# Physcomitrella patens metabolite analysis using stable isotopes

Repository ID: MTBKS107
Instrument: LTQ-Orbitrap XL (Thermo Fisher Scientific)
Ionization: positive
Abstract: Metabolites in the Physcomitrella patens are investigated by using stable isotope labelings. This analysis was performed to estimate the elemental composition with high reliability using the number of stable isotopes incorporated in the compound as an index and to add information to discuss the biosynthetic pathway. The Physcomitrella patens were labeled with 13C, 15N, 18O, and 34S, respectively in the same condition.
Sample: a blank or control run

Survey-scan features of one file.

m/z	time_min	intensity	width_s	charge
353.236	34.81	3.4e3	45	-
289.169	34.85	1.9e4	28	-
345.203	34.85	1.2e4	25	-
399.219	34.85	1.2e4	30	-
507.273	34.85	1.1e4	23	1
505.276	34.85	1.1e4	33	-
446.311	34.85	9.8e3	189	-
748.401	34.85	8.5e3	23	-
586.332	34.85	8.1e3	30	-
214.253	34.85	7.6e3	15	-
552.111	34.85	7.2e3	45	-
453.257	34.85	6.4e3	33	-
640.348	34.85	5.6e3	18	-
426.270	34.85	5.5e3	163	-
144.138	34.85	5.3e3	23	-
667.367	34.85	5.0e3	30	-
182.150	34.85	4.9e3	28	-
404.301	34.85	4.6e3	300	-
252.972	34.85	4.5e3	25	-
422.329	34.85	4.3e3	50	-
554.108	34.85	4.1e3	18	-
588.308	34.85	4.0e3	15	-
777.417	34.85	4.0e3	35	-
482.251	34.85	3.7e3	23	-
279.991	34.85	3.6e3	13	-
512.306	34.85	3.5e3	20	-
239.983	34.85	3.3e3	45	-
934.290	34.85	3.2e3	83	-
453.235	34.85	3.2e3	18	-
426.238	34.89	1.4e4	25	-
397.222	34.89	1.4e4	25	-
129.097	34.89	1.3e4	23	-
775.420	34.89	1.1e4	35	-
532.295	34.89	1.1e4	28	-
208.134	34.89	8.5e3	23	-
376.306	34.89	7.9e3	160	-
409.262	34.89	6.6e3	50	-
532.312	34.89	6.5e3	617	-
210.131	34.89	5.5e3	20	-
198.108	34.89	5.1e3	87	-
239.096	34.89	4.5e3	15	-
253.220	34.89	4.1e3	120	-
750.399	34.89	3.9e3	20	-
364.269	34.89	3.8e3	193	-
642.345	34.89	3.7e3	20	-
566.353	34.89	3.4e3	65	-
332.279	34.89	3.3e3	40	-
418.298	34.93	1.9e4	171	1
451.260	34.93	1.8e4	30	-
187.016	34.93	1.6e4	15	-
559.313	34.93	1.1e4	28	-
478.279	34.93	1.0e4	40	-
534.291	34.93	1.0e4	28	-
518.296	34.93	7.0e3	78	-
338.253	34.93	6.0e3	40	-
354.285	34.93	5.7e3	92	-
613.329	34.93	5.3e3	20	-
694.386	34.93	5.2e3	45	-
401.216	34.93	5.1e3	18	-
294.227	34.93	4.9e3	48	-
615.326	34.93	4.9e3	15	-
562.322	34.93	4.4e3	77	-
532.354	34.93	4.2e3	13	-
550.358	34.93	3.6e3	168	-
634.379	34.93	3.5e3	87	-
586.310	34.93	3.4e3	20	-
523.330	34.93	3.4e3	62	-
375.293	34.93	3.3e3	55	-
362.254	34.98	1.3e4	20	-
296.243	34.98	1.1e4	117	-
317.196	34.98	1.0e4	10	-
480.254	34.98	8.9e3	28	-
444.295	34.98	6.9e3	155	-
1151.973	34.98	6.4e3	138	-
550.114	34.98	6.2e3	53	-
440.285	34.98	5.6e3	85	-
488.285	34.98	5.1e3	503	-
444.259	34.98	4.5e3	186	-
314.232	34.98	4.5e3	225	-
388.045	34.98	4.5e3	15	-
418.316	34.98	4.4e3	73	-
320.182	34.98	4.3e3	15	-
290.203	34.98	4.0e3	15	-
394.280	34.98	4.0e3	97	-
522.363	34.98	3.8e3	100	-
408.350	34.98	3.4e3	72	-
365.236	34.98	3.4e3	83	-
422.238	34.98	3.3e3	162	-
366.249	35.02	8.3e3	1010	-
478.257	35.02	5.6e3	25	-
434.238	35.02	4.4e3	158	-
324.238	35.02	4.1e3	115	-
254.969	35.02	3.9e3	23	-
336.004	35.02	3.8e3	53	-
418.280	35.06	1.0e4	181	-
236.184	35.06	9.5e3	20	-
660.164	35.06	3.4e3	18	-
330.227	35.10	1.5e4	55	-
861.272	35.10	4.2e3	275	-
444.057	35.10	3.9e3	53	-
149.023	35.10	3.6e3	85	-
311.221	35.10	3.2e3	10	-
492.389	35.14	4.6e3	87	-
176.013	35.14	3.6e3	65	-
295.226	35.19	8.4e3	249	-
578.316	35.19	4.1e3	30	-
184.961	35.19	3.9e3	98	-
421.262	35.19	3.3e3	15	-
123.080	35.23	4.6e3	30	-
390.285	35.31	1.7e4	133	-
361.277	35.31	4.8e3	254	-
130.008	35.31	4.0e3	95	-
286.201	35.35	3.7e3	27	-
331.231	35.35	3.4e3	40	-
225.066	35.39	4.4e3	80	-
492.353	35.39	3.7e3	95	-
226.064	35.39	3.5e3	65	-
416.264	35.44	7.9e3	290	-
386.254	35.44	6.3e3	363	-
442.293	35.44	4.7e3	106	-
188.634	35.44	4.4e3	302	-
188.637	35.44	4.4e3	128	-
188.645	35.44	4.2e3	696	-
158.154	35.44	4.0e3	47	-
188.618	35.44	4.0e3	216	-
463.309	35.44	3.8e3	90	-
430.243	35.44	3.7e3	83	-
134.063	35.44	3.7e3	67	-
171.034	35.44	3.7e3	75	-
328.211	35.44	3.2e3	47	-
380.077	35.48	4.2e3	88	-
339.235	35.48	3.5e3	211	-
286.237	35.48	3.4e3	62	-
387.180	35.56	1.1e4	12	-
190.995	35.56	4.9e3	75	-
211.169	35.56	4.3e3	25	-
509.194	35.56	4.3e3	20	-
188.621	35.56	3.7e3	263	-
301.285	35.56	3.5e3	12	-
512.273	35.56	3.3e3	65	-
201.976	35.56	3.3e3	83	-
163.990	35.60	7.2e3	332	-
280.129	35.60	5.4e3	100	-
372.238	35.60	5.3e3	258	-
832.240	35.60	3.7e3	85	-
620.400	35.60	3.6e3	42	-
205.017	35.64	3.6e3	47	-
318.300	35.72	1.1e4	15	-
299.084	35.72	3.9e3	315	-
195.091	35.77	5.1e3	60	-
461.330	35.81	3.8e3	88	-
373.098	35.85	4.9e3	117	-
578.316	35.89	4.0e3	63	-
524.306	35.89	3.2e3	47	-
353.145	35.93	3.5e3	52	-
373.240	35.93	3.4e3	45	-
207.029	35.93	3.3e3	70	-
373.277	35.93	3.2e3	27	-
279.231	35.93	3.2e3	32	-
338.269	35.98	1.3e4	15	-
280.126	35.98	7.2e3	95	-
293.211	35.98	6.3e3	15	-
110.522	35.98	4.9e3	98	-
391.252	35.98	4.4e3	223	-
415.018	35.98	3.3e3	100	-
304.248	36.02	7.3e3	27	-
123.080	36.02	4.2e3	45	-
154.159	36.02	3.8e3	56	-
463.171	36.02	3.5e3	38	-
372.318	36.02	3.5e3	80	-
414.010	36.02	3.4e3	58	-
344.269	36.02	3.2e3	58	-
223.059	36.06	5.0e3	65	-
384.310	36.10	7.0e3	22	-
446.119	36.10	4.2e3	106	-
242.035	36.10	3.9e3	95	-
426.306	36.10	3.6e3	17	-
328.275	36.10	3.6e3	33	-
304.175	36.10	3.5e3	45	-
460.290	36.14	1.1e4	389	-
345.282	36.14	1.0e4	118	-
223.068	36.14	6.5e3	128	-
329.287	36.14	6.3e3	105	-
448.233	36.14	5.5e3	12	-
112.018	36.14	4.9e3	93	-
188.638	36.14	3.8e3	108	-
151.096	36.14	3.6e3	25	-
188.623	36.14	3.6e3	45	-
311.222	36.14	3.3e3	73	-
223.060	36.18	5.5e3	23	-
1152.976	36.18	5.5e3	146	-
223.056	36.18	3.6e3	10	-
702.213	36.18	3.6e3	27	-
1022.003	36.18	3.4e3	55	-
400.288	36.18	3.3e3	78	-
281.123	36.22	5.2e3	105	-
464.137	36.22	4.7e3	68	-
186.930	36.22	3.9e3	80	-
158.154	36.22	3.3e3	12	-
363.292	36.27	7.2e3	363	-
